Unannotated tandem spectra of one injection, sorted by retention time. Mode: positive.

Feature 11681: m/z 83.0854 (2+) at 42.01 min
53.039 4
55.055 100
56.050 15
83.085 10

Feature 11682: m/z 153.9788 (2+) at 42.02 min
68.963 22
70.942 7
86.973 12
88.952 6
109.989 28
128.000 10
130.963 65
148.973 100
153.979 7
171.989 4

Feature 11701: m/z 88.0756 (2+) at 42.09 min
60.045 2
70.065 42
71.049 4
72.998 3
88.076 100

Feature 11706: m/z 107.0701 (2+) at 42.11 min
63.044 6
79.054 5
89.060 100
91.054 14
109.065 3

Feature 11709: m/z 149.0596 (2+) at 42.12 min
65.039 7
93.033 4
93.070 3
105.033 63
107.085 2
111.044 2
121.028 36
121.040 8
121.101 2
125.997 4
149.060 100

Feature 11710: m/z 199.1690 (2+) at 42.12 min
55.055 9
69.070 100
71.049 5
74.096 5
83.085 5
111.117 50
116.972 79
131.995 34
134.958 7
152.969 22
157.975 17
170.980 4
175.985 69

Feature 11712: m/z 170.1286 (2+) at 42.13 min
59.061 6
68.050 7
70.065 14
92.049 7
93.057 7
111.092 100
112.076 5
128.143 4
170.129 9

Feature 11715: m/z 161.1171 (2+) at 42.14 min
57.070 10
58.371 4
58.909 4
61.028 5
72.478 4
76.957 5
87.044 100
105.070 24
110.646 5
118.967 8
119.086 27
119.967 26
119.971 18
128.335 5
129.057 5
133.065 23
133.101 24
141.757 5
164.287 6
177.562 5

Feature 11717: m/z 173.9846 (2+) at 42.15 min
70.958 15
72.937 7
88.968 5
90.948 5
111.984 35
114.947 4
129.995 22
131.974 100
132.958 64
149.985 50
150.969 71
155.974 35
173.985 36
191.995 7

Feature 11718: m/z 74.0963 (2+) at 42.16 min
56.050 1
57.034 2
74.096 100

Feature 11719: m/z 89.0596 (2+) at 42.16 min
50.786 2
53.602 2
55.054 2
55.321 2
58.029 43
60.346 2
64.659 2
69.157 2
71.068 6
72.044 13
72.081 11
72.937 3
74.583 2
80.155 2
84.554 2
87.004 16
89.060 100
90.948 3
109.633 3
109.692 3

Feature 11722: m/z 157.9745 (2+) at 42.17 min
57.070 3
57.935 8
75.945 4
93.956 6
98.961 4
98.975 7
102.091 9
116.972 100
131.995 8
134.959 10
134.996 3
152.969 36
170.980 5
175.985 4

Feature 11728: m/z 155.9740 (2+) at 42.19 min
70.958 35
72.937 9
88.968 9
90.948 5
111.984 38
129.995 7
132.958 100
150.969 87
155.974 9
173.985 6

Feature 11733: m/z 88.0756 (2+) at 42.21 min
53.039 2
60.045 2
70.065 49
71.049 4
72.998 4
88.076 100

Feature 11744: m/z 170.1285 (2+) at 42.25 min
59.061 6
68.050 7
70.065 15
92.049 5
93.057 5
111.092 100
112.076 3
170.129 11

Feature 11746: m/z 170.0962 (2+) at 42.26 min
59.061 6
68.050 7
70.065 13
92.049 3
93.057 5
111.092 100
112.076 4
170.096 62

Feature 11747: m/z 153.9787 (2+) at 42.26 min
68.963 26
70.942 7
86.973 13
88.952 7
109.989 31
128.000 10
130.963 75
148.973 100
153.979 8
166.984 4
171.989 5

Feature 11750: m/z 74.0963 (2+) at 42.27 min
57.034 1
74.096 100

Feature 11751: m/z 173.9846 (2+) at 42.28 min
70.958 15
72.937 5
88.968 5
90.948 4
111.984 34
129.995 21
131.974 100
132.958 67
149.985 48
150.969 63
155.974 34
173.985 33
191.995 7

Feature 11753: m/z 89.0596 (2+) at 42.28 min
50.675 2
52.536 3
55.055 3
58.029 34
58.178 2
61.122 2
62.449 2
67.632 2
69.678 2
70.238 2
71.069 6
71.393 2
72.044 6
72.081 11
73.120 2
74.323 2
87.004 16
89.060 100
90.948 4
91.802 2
108.248 2
108.958 3

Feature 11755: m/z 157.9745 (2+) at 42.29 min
57.935 7
75.945 4
93.956 7
98.961 4
98.975 5
116.972 100
131.995 9
134.958 9
152.969 36
170.980 7
175.985 4

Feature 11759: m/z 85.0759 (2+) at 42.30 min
58.065 16
67.054 10
68.050 6
68.768 7
73.084 8
73.314 6
74.317 7
85.076 100
87.599 6
88.195 6
89.714 6
90.158 6
91.438 7
100.580 7

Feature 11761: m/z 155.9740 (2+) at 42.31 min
70.958 32
72.937 8
88.968 5
90.948 3
111.984 32
129.995 5
132.958 100
150.969 58
155.974 8
173.985 4

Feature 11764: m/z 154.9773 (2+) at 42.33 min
67.054 5
69.961 12
72.937 15
90.948 12
113.964 29
131.961 75
131.974 34
149.972 100
149.985 13
154.977 4
167.982 7
172.988 3

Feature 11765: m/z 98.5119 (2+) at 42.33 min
56.965 25
57.045 12
57.935 11
72.937 8
77.999 10
81.045 12
87.004 100
90.948 3
96.009 20
108.958 7
113.964 49
116.986 12
131.974 22
134.996 4

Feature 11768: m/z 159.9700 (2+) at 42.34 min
59.930 7
77.941 4
95.951 7
100.957 3
118.967 100
133.991 8
136.954 9
154.965 39
172.975 5
177.980 4

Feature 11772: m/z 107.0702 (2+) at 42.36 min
63.044 6
89.060 100

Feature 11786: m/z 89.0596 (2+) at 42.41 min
51.656 2
53.549 2
55.054 2
55.935 2
58.029 26
71.068 5
72.044 6
72.081 6
72.937 14
75.496 4
77.999 4
84.501 3
87.004 34
89.060 100
90.948 13
91.474 3
93.684 3
96.009 3
98.008 3
99.601 2
108.958 6
109.854 3

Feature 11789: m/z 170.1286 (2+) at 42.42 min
59.061 6
68.050 8
70.065 14
92.049 4
93.057 4
111.092 100
112.076 4
170.129 11

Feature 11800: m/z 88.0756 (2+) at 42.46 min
60.045 2
70.065 47
71.049 3
72.998 3
88.076 100

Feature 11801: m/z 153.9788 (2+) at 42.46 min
68.963 25
70.942 6
86.973 12
88.952 4
109.989 34
128.000 11
130.963 75
148.974 100
153.979 8
166.984 3
171.989 7

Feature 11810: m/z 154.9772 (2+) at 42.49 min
67.054 7
69.961 10
72.937 22
90.948 17
109.101 4
113.964 45
131.961 72
131.974 56
149.972 100
149.985 18
167.983 5

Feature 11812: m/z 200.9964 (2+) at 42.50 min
100.957 4
118.967 100
133.991 44
136.954 8
154.965 29
159.970 21
172.975 4
177.981 88

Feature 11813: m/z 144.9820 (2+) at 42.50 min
57.070 5
62.929 13
89.060 7
103.955 4
121.966 100

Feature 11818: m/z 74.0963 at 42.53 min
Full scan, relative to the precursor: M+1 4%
57.034 1
74.096 100

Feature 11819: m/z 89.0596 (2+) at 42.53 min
51.731 2
52.385 2
56.438 3
58.029 30
65.733 3
71.068 14
72.044 6
72.081 3
72.337 2
72.937 6
75.730 2
77.999 3
87.004 33
89.060 100
90.948 7
95.201 3
96.009 5
108.958 6

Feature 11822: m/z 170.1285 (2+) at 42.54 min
59.061 6
68.050 7
70.065 14
92.049 4
93.057 4
111.092 100
112.076 5
170.129 11

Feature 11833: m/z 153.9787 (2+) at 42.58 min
68.963 23
70.942 6
86.973 11
88.952 7
109.989 30
128.000 10
130.963 65
148.973 100
153.979 8
171.989 6

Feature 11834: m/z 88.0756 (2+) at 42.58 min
53.039 2
60.045 2
70.065 49
71.049 3
72.998 2
88.076 100

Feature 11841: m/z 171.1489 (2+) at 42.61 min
55.055 5
70.065 3
72.044 53
83.085 15
89.071 77
111.092 8
112.095 23
171.149 100

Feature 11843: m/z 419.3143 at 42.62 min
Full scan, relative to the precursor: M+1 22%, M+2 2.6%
57.070 53
71.086 100
85.101 48
149.023 91

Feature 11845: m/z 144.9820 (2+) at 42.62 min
57.070 6
62.929 15
89.060 6
103.955 5
121.966 100

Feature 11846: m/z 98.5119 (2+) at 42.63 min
54.034 4
56.965 19
57.045 23
57.935 5
68.993 3
72.937 3
75.496 3
77.999 4
81.045 23
86.506 3
87.004 100
90.948 14
96.009 21
113.964 51
116.986 5
131.974 31
134.996 4

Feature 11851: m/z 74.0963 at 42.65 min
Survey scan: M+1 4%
57.034 1
74.096 100

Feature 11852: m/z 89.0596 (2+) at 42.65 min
55.054 2
55.935 2
58.029 28
68.176 3
71.068 6
72.044 6
72.081 5
72.937 10
74.998 4
75.496 3
76.169 2
77.999 5
87.004 28
89.060 100
90.948 5
93.633 3
93.831 2
102.462 2
103.011 2
103.647 2
108.958 11
109.490 2

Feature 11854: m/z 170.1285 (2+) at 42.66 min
59.061 7
68.050 8
70.065 16
92.049 4
93.057 3
111.092 100
112.076 4
170.129 11

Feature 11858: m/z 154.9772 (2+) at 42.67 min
67.054 9
69.961 11
72.937 28
90.948 22
109.101 5
113.964 52
131.961 78
131.974 64
149.972 100
149.985 22
167.982 6
172.988 3

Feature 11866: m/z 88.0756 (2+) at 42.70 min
60.045 1
70.065 45
71.049 4
72.998 3
88.076 100

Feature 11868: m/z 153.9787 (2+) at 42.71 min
68.963 26
70.942 6
86.973 12
88.952 4
109.989 32
128.000 8
130.963 71
148.973 100
153.979 8
171.989 7

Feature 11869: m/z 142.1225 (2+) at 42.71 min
55.055 45
57.070 100
59.061 10
59.930 4
60.045 8
83.086 13
100.112 4
101.096 5
114.091 3
118.967 53
142.123 24

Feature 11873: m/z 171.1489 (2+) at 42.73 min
55.054 5
72.044 52
83.085 16
89.071 84
111.092 8
112.095 19
171.149 100

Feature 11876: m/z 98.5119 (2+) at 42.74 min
56.965 20
57.045 20
70.065 4
72.937 3
77.999 12
81.045 21
87.004 100
87.506 4
90.948 3
94.851 3
96.009 10
108.958 4
113.964 45
131.974 25

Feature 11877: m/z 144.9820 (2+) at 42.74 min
57.070 6
62.929 14
89.060 6
103.955 4
121.966 100

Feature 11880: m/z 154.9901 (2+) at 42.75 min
67.054 8
69.961 11
70.958 3
72.937 33
90.948 22
109.101 4
113.964 65
131.961 70
131.974 65
149.972 100
149.985 23
167.982 7

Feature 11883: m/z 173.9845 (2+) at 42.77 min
70.958 13
72.937 6
88.968 4
90.948 3
111.984 30
129.995 20
131.974 100
132.958 63
149.985 45
150.969 58
155.974 32
173.985 32
191.995 6

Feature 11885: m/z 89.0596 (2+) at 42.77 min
58.029 26
60.816 2
70.426 3
71.068 12
71.311 2
72.044 15
72.081 4
72.937 10
75.496 4
87.004 42
89.060 100
90.948 6
97.809 3
103.203 3
105.916 3
108.037 3
108.914 3
108.958 6

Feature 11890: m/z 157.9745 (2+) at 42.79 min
57.935 7
75.945 5
93.956 7
116.972 100
131.995 8
134.958 9
152.969 33
170.980 6
175.985 5

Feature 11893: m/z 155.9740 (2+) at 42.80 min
70.958 33
72.937 10
88.968 6
90.948 4
111.984 36
129.995 7
132.958 100
150.969 79
155.974 8
173.985 4

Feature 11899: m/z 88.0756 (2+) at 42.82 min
70.065 42
71.049 3
72.998 4
88.076 100

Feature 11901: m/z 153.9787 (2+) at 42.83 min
68.963 23
70.942 6
86.973 12
88.952 5
109.989 32
128.000 11
130.963 70
148.973 100
153.979 8
171.989 6

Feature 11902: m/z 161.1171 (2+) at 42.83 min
52.310 5
52.338 4
53.284 6
57.070 13
63.603 5
63.949 4
71.152 5
74.453 5
81.210 5
85.016 6
87.044 100
88.984 5
93.763 5
105.070 6
110.077 5
118.967 8
119.968 35
133.065 8
153.793 6
155.965 7
170.615 6

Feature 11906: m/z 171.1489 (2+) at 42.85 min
55.054 4
70.065 2
72.044 54
83.085 15
89.071 78
111.092 8
112.095 17
171.149 100

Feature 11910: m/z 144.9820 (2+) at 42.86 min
57.070 7
62.929 14
89.060 7
103.955 3
121.966 100

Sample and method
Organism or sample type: Mus musculus
MS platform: Thermo Exactive Plus Orbitrap
Sample: method: HILIC, positive mode; time: 9 h; material: bone marrow-derived macrophages; genotype: wild type; treatment: cystine starvation plus LPS; chromatography: HILIC; XBridge BEH Amide (150 x 2.1mm, 2.5um)
Project: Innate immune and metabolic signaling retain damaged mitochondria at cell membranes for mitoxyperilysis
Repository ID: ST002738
